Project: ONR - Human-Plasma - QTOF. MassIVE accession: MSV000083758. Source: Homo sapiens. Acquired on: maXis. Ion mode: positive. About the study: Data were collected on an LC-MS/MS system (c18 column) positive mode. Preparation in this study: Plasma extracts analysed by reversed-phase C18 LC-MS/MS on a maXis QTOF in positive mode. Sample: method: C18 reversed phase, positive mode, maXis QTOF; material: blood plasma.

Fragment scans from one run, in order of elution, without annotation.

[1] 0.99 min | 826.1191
188.0711 (40%)
189.0753 (6%)
205.0972 (15%)
622.0295 (100%)
623.0325 (14%)

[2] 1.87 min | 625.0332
477.9896 (4%)
540.0060 (11%)
622.0289 (100%)
623.0316 (19%)

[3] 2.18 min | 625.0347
477.9894 (5%)
540.0063 (11%)
622.0292 (100%)
623.0312 (19%)

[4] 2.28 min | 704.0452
644.0114 (100%)
645.0157 (18%)
685.9744 (5%)

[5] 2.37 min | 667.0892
393.9766 (4%)
540.0045 (10%)
558.0088 (6%)
622.0277 (100%)
623.0295 (16%)
624.0377 (4%)

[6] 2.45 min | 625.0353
540.0071 (12%)
558.0174 (4%)
622.0290 (100%)
623.0311 (18%)

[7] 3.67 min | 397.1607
361.1824 (9%)
397.1584 (100%)

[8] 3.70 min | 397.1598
257.1088 (5%)
361.1874 (6%)
397.1593 (100%)

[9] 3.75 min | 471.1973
153.0443 (4%)
156.0106 (5%)
156.0763 (21%)
254.1030 (4%)
259.1114 (3%)
283.1108 (4%)
311.0799 (6%)
318.0612 (3%)
353.0893 (10%)
435.2217 (11%)
436.2271 (4%)
468.2552 (4%)
471.1962 (100%)

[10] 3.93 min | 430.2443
80.9485 (5%)
84.0817 (7%)
102.0935 (9%)
115.0405 (15%)
123.1170 (12%)
159.0653 (28%)
216.1239 (100%)
217.1255 (14%)
242.1392 (5%)
430.2439 (7%)

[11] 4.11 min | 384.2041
89.0603 (10%)
129.0502 (12%)
381.6951 (11%)
384.2039 (100%)

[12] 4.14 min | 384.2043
156.1387 (11%)
178.1201 (27%)
183.1494 (12%)
205.1311 (100%)
206.1337 (7%)

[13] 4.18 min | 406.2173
148.1128 (11%)
224.1253 (12%)
244.1300 (11%)
246.1889 (43%)
406.2182 (100%)

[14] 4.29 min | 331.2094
199.0820 (2%)
199.1247 (2%)
210.0915 (3%)
226.0702 (2%)
227.0793 (2%)
227.1178 (5%)
238.0858 (2%)
239.0841 (3%)
240.0887 (4%)
242.1097 (2%)
243.1610 (2%)
255.1121 (20%)
256.1170 (3%)
257.1218 (2%)
268.0932 (2%)
283.1102 (2%)
301.1188 (1%)
329.1949 (4%)
331.2084 (100%)

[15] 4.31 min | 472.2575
89.0607 (2%)
133.0862 (3%)
177.1125 (2%)
290.2125 (3%)
447.7356 (3%)
469.2455 (9%)
469.7488 (5%)
470.2721 (3%)
472.2565 (100%)

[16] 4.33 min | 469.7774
133.0839 (94%)
290.2096 (100%)
468.2675 (75%)

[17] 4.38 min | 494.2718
89.0591 (3%)
133.0865 (5%)
144.0793 (2%)
177.1097 (5%)
221.1392 (4%)
223.1026 (2%)
233.0712 (4%)
300.1998 (4%)
332.2208 (7%)
333.0565 (3%)
333.2301 (3%)
367.0376 (3%)
455.1759 (3%)
464.2662 (3%)
491.1632 (16%)
491.2621 (5%)
491.7621 (4%)
492.1643 (4%)
492.2940 (6%)
494.2704 (100%)

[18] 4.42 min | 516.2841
80.9466 (3%)
89.0596 (4%)
133.0844 (4%)
513.2785 (5%)
513.7755 (5%)
514.2766 (3%)
516.2830 (100%)

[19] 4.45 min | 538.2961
89.0602 (1%)
133.0851 (1%)
177.1116 (2%)
535.2972 (2%)
535.7917 (2%)
538.2961 (100%)

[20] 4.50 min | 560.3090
89.0609 (3%)
133.0871 (3%)
166.0901 (2%)
199.0221 (3%)
347.2249 (2%)
387.2168 (5%)
557.2999 (3%)
560.3076 (100%)

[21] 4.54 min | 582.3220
133.0845 (6%)
579.3179 (4%)
580.3322 (6%)
582.3209 (100%)

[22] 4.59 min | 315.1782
105.0323 (6%)
149.0594 (14%)
205.0540 (7%)
245.1080 (5%)
315.1777 (100%)

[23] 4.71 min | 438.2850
274.2181 (64%)
275.2213 (6%)
292.2264 (20%)
438.2843 (100%)

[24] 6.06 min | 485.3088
109.1011 (5%)
189.0940 (6%)
483.2892 (16%)
485.3059 (100%)

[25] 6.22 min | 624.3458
255.2108 (6%)
477.9904 (5%)
540.0065 (12%)
622.0285 (100%)

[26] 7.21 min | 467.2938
201.1269 (4%)
221.1128 (4%)
371.1730 (4%)
429.3360 (5%)
449.2684 (9%)
465.2994 (6%)
467.2961 (100%)

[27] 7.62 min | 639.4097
123.0406 (6%)
315.1894 (6%)
339.2300 (6%)
345.2355 (7%)
474.2935 (6%)
637.3981 (8%)
639.4094 (100%)

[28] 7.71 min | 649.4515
649.4495 (100%)

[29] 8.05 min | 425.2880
281.1377 (9%)
313.2054 (4%)
321.2131 (5%)
339.2220 (4%)
340.2336 (3%)
355.2151 (4%)
357.2361 (4%)
365.1994 (18%)
425.2865 (100%)

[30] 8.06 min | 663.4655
222.8912 (2%)
311.2928 (3%)
343.2202 (10%)
345.2377 (5%)
663.4659 (100%)

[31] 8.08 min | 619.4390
289.9445 (6%)
290.9324 (6%)
291.9379 (4%)
331.9523 (11%)
351.9605 (8%)
353.9536 (4%)
373.9591 (5%)
393.9710 (19%)
413.9806 (13%)
415.9741 (11%)
455.9886 (15%)
475.9965 (23%)
477.9901 (29%)
540.0076 (100%)
541.0054 (8%)
558.0170 (26%)
619.4392 (97%)

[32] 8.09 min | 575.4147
80.9504 (1%)
317.2071 (1%)
321.2364 (1%)
573.3842 (1%)
575.4127 (100%)

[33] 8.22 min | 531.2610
109.1013 (1%)
123.0435 (1%)
179.0658 (1%)
181.0867 (1%)
237.1131 (1%)
271.1184 (1%)
295.1605 (1%)
303.1901 (1%)
319.1096 (1%)
320.1078 (1%)
361.2313 (2%)
362.2343 (1%)
375.1745 (2%)
431.2361 (1%)
495.3076 (1%)
529.2815 (1%)
529.3529 (2%)
531.2610 (100%)

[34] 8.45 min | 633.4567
123.0371 (3%)
184.0742 (7%)
519.2652 (6%)
633.4563 (100%)

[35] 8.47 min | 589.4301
80.9473 (4%)
519.2606 (2%)
587.5518 (3%)
589.4309 (100%)

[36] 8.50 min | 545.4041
80.9473 (3%)
485.2528 (5%)
545.4022 (100%)

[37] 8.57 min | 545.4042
191.1794 (2%)
545.4031 (100%)

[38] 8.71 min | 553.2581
298.3469 (11%)
419.1843 (4%)
550.6292 (100%)
551.6326 (54%)
553.2569 (76%)

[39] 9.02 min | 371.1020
73.0473 (5%)
80.9484 (5%)
266.9979 (8%)
283.0286 (5%)
285.0099 (10%)
299.0641 (10%)
368.4257 (100%)
369.4298 (17%)

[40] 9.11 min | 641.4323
123.0432 (7%)
184.0714 (5%)
197.0790 (6%)
242.8466 (7%)
283.2642 (21%)
311.2975 (26%)
638.6095 (12%)
639.3987 (8%)
639.6149 (11%)
641.4376 (100%)

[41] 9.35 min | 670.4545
97.0089 (5%)
184.0715 (6%)
283.2685 (14%)
295.1268 (5%)
311.1541 (7%)
311.2997 (15%)
312.2994 (15%)
670.4591 (100%)

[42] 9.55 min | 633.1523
73.0472 (2%)
184.0719 (2%)
223.0645 (6%)
224.0634 (4%)
225.0614 (3%)
281.0507 (3%)
282.0518 (2%)
283.0465 (2%)
285.0090 (2%)
287.0054 (3%)
299.0705 (2%)
300.0669 (2%)
301.0577 (2%)
343.0203 (2%)
355.0731 (4%)
356.0732 (4%)
357.0681 (9%)
358.0656 (2%)
359.0311 (2%)
373.0997 (2%)
431.0843 (2%)
633.1514 (100%)

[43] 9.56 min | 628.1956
149.0450 (8%)
207.0323 (7%)
223.0649 (35%)
224.0652 (9%)
225.0444 (17%)
267.0004 (15%)
281.0499 (19%)
285.0122 (38%)
299.0626 (42%)
300.0624 (13%)
301.0601 (8%)
331.1054 (7%)
341.0177 (12%)
355.0703 (100%)
356.0710 (38%)
357.0682 (17%)
359.0303 (26%)
371.1019 (25%)
372.0984 (9%)
373.0908 (8%)
429.0871 (9%)
430.0863 (7%)

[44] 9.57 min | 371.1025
73.0479 (6%)
80.9492 (7%)
266.9988 (27%)
267.9966 (6%)
268.9936 (6%)
285.0085 (29%)
299.0625 (12%)
300.0653 (5%)
324.3234 (6%)
357.0625 (4%)
368.4254 (100%)
369.4282 (35%)

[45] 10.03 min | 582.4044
80.9490 (6%)
109.1000 (4%)
123.0411 (5%)
153.0642 (4%)
209.0829 (5%)
223.0931 (5%)
282.2864 (7%)
283.2672 (4%)
579.6611 (8%)
580.6636 (5%)
582.4020 (100%)

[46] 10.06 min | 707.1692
184.0728 (5%)
223.0626 (4%)
224.0631 (2%)
225.0662 (2%)
285.0096 (3%)
286.0101 (2%)
287.0060 (2%)
297.0870 (2%)
299.0621 (4%)
300.0612 (3%)
301.0587 (3%)
343.0142 (3%)
355.0710 (9%)
356.0712 (7%)
357.0687 (11%)
358.0685 (4%)
359.0303 (3%)
360.0296 (3%)
361.0251 (4%)
373.1007 (5%)
431.0849 (3%)
707.1700 (100%)

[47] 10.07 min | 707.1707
184.0732 (5%)
223.0629 (5%)
224.0655 (2%)
225.0415 (4%)
285.0147 (4%)
299.0627 (3%)
300.0647 (2%)
301.0574 (2%)
302.0588 (3%)
341.0198 (2%)
355.0698 (8%)
356.0699 (6%)
357.0666 (14%)
359.0247 (3%)
360.0260 (3%)
361.0271 (3%)
372.0997 (2%)
429.0916 (3%)
430.0894 (3%)
431.0868 (4%)
705.5192 (3%)
707.1710 (100%)

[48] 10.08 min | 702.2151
167.0559 (13%)
184.0715 (16%)
223.0630 (44%)
224.0674 (12%)
225.0427 (20%)
266.9986 (13%)
281.0513 (15%)
282.0553 (14%)
285.0098 (24%)
297.0832 (13%)
299.0627 (44%)
301.0659 (11%)
341.0190 (31%)
355.0702 (100%)
356.0684 (36%)
357.0655 (20%)
359.0269 (35%)
360.0264 (18%)
371.1010 (30%)
372.1027 (11%)
429.0917 (25%)
430.0891 (13%)

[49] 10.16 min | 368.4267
80.9472 (3%)
123.0432 (3%)
165.0533 (3%)
179.0669 (3%)
184.8902 (4%)
284.2934 (20%)
285.3035 (4%)
366.3727 (9%)
368.4263 (100%)

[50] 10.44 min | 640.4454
80.9481 (4%)
123.0418 (9%)
163.0729 (4%)
181.0653 (3%)
181.0817 (4%)
184.8925 (4%)
209.0774 (9%)
237.1087 (4%)
251.1240 (4%)
267.1195 (3%)
283.2643 (8%)
284.2692 (3%)
311.1503 (4%)
311.2975 (18%)
329.1572 (4%)
339.1299 (3%)
341.1621 (4%)
355.0767 (3%)
638.6007 (4%)
640.4437 (100%)

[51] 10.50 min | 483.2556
123.0429 (9%)
181.0816 (5%)
193.0849 (5%)
197.0782 (7%)
198.1870 (6%)
209.0776 (8%)
225.2332 (17%)
226.2165 (100%)
227.2209 (17%)
237.1106 (5%)
243.2453 (12%)
251.1255 (4%)
281.2972 (9%)
282.2794 (92%)
283.2828 (22%)
299.3051 (13%)
300.3081 (5%)
351.1801 (6%)
481.2607 (8%)
481.3897 (6%)
481.4694 (6%)
483.2613 (5%)

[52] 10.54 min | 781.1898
184.0731 (5%)
223.0650 (6%)
225.0554 (2%)
281.0510 (3%)
282.0537 (3%)
285.0110 (3%)
299.0627 (7%)
300.0629 (3%)
301.0611 (2%)
341.0211 (3%)
355.0695 (11%)
356.0735 (10%)
357.0676 (11%)
358.0710 (4%)
359.0291 (5%)
360.0346 (2%)
361.0241 (4%)
371.1007 (5%)
372.1016 (4%)
430.0865 (3%)
431.0861 (5%)
781.1896 (100%)

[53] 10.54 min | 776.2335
167.0558 (8%)
223.0641 (29%)
224.0649 (8%)
225.0440 (8%)
266.9985 (11%)
281.0507 (20%)
285.0096 (15%)
297.0836 (10%)
299.0634 (40%)
300.0631 (10%)
341.0188 (23%)
355.0710 (100%)
356.0723 (37%)
357.0687 (21%)
359.0294 (34%)
360.0288 (11%)
371.1024 (32%)
372.1027 (12%)
373.0929 (9%)
429.0883 (29%)
430.0876 (7%)
445.1183 (12%)

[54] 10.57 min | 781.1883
183.0632 (4%)
184.0727 (26%)
223.0641 (10%)
271.1170 (4%)
281.0500 (6%)
286.0072 (5%)
300.0630 (9%)
323.1509 (4%)
329.1514 (7%)
345.1573 (4%)
355.0666 (9%)
356.0707 (11%)
357.0654 (10%)
359.0260 (4%)
425.2104 (4%)
777.5834 (5%)
781.1863 (100%)

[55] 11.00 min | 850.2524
223.0639 (18%)
224.0656 (7%)
225.0446 (10%)
267.0021 (7%)
281.0500 (14%)
285.0104 (20%)
297.0830 (8%)
299.0625 (37%)
300.0626 (11%)
341.0176 (21%)
355.0712 (100%)
356.0704 (39%)
357.0692 (23%)
359.0288 (25%)
360.0314 (8%)
361.0288 (6%)
371.1000 (34%)
372.1020 (13%)
373.0948 (9%)
429.0891 (25%)
430.0905 (11%)
445.1219 (9%)

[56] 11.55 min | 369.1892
95.0844 (21%)
121.0634 (19%)
123.0411 (100%)
123.0804 (27%)
179.0779 (21%)
181.0832 (33%)
183.0623 (50%)
197.0825 (19%)
209.0781 (26%)
235.1354 (24%)
237.1092 (53%)
253.1415 (26%)
255.1182 (25%)
279.1517 (19%)
293.1404 (20%)
297.1296 (19%)
309.1304 (23%)
311.1517 (36%)
367.1729 (24%)

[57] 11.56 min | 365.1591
80.9430 (36%)
121.0667 (51%)
123.0405 (50%)
179.0649 (50%)
181.0845 (49%)
191.0663 (63%)
193.0839 (48%)
195.0594 (34%)
223.0927 (39%)
235.0936 (68%)
237.1111 (50%)
277.1416 (100%)
287.1307 (34%)
307.1482 (42%)
363.1445 (37%)
363.1773 (54%)
363.2100 (58%)

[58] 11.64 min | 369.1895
80.9475 (20%)
123.0419 (53%)
179.0704 (17%)
181.0834 (55%)
183.0626 (16%)
193.0873 (21%)
209.0771 (26%)
221.0790 (16%)
223.0948 (17%)
237.1097 (100%)
251.1289 (16%)
255.1212 (24%)
295.1532 (20%)
309.1685 (29%)
315.0909 (16%)
367.1722 (17%)
369.1906 (18%)

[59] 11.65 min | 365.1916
80.9498 (85%)
156.8907 (41%)
163.0748 (60%)
179.0676 (65%)
189.0843 (36%)
193.0829 (100%)
207.1012 (46%)
209.0796 (54%)
219.0995 (53%)
221.1191 (41%)
223.0941 (54%)
233.0294 (39%)
237.1117 (73%)
303.1528 (41%)
307.1485 (58%)
307.1861 (37%)
363.1643 (50%)
363.2201 (35%)

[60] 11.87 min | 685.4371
685.4370 (100%)
